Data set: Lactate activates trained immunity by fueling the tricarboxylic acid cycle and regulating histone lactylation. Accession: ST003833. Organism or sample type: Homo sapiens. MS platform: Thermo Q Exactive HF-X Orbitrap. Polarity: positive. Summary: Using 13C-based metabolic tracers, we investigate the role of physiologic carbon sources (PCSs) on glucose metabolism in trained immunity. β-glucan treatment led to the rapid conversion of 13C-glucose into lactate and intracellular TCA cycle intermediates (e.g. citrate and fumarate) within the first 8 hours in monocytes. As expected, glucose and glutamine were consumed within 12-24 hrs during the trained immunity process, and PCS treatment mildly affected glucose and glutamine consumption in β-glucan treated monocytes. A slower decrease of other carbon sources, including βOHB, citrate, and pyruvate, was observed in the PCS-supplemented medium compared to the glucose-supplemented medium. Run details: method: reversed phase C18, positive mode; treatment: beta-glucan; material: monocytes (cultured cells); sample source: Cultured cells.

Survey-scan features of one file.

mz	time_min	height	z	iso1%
181.987	7.92	3.0e4	-	-
285.145	7.92	2.5e4	-	-
200.164	7.92	1.9e4	-	-
362.289	7.95	2.9e5	1	20
337.237	7.95	1.9e5	-	-
391.284	7.95	1.9e5	1	24
254.211	7.95	1.1e5	-	-
397.199	7.95	1.0e5	-	-
221.154	7.95	7.8e4	-	-
379.245	7.95	7.3e4	1	22
271.169	7.95	6.3e4	-	-
356.279	7.95	5.9e4	-	-
329.172	7.95	5.6e4	-	-
374.289	7.95	5.6e4	-	-
189.127	7.95	4.1e4	-	-
334.235	7.95	3.9e4	-	-
225.148	7.95	3.6e4	-	-
294.214	7.95	2.6e4	-	-
370.354	7.95	1.8e4	-	-
219.174	7.98	2.2e5	-	-
285.184	7.98	1.8e5	1	19
202.216	7.98	1.5e5	-	-
205.122	7.98	9.5e4	-	-
203.143	7.98	7.4e4	-	-
338.232	7.98	7.3e4	-	-
261.184	7.98	6.9e4	-	-
187.112	7.98	4.8e4	-	-
325.177	7.98	4.2e4	-	-
223.133	7.98	3.6e4	-	-
207.137	7.98	3.4e4	-	-
344.191	7.98	3.4e4	-	-
292.227	7.98	2.7e4	-	-
203.107	7.98	2.0e4	-	-
185.132	7.98	2.0e4	-	-
243.137	7.98	2.0e4	-	-
169.101	7.98	1.8e4	-	-
329.232	7.98	1.6e4	-	-
341.210	8.01	3.1e5	1	24
351.215	8.01	1.4e5	1	18
358.295	8.01	1.4e5	-	-
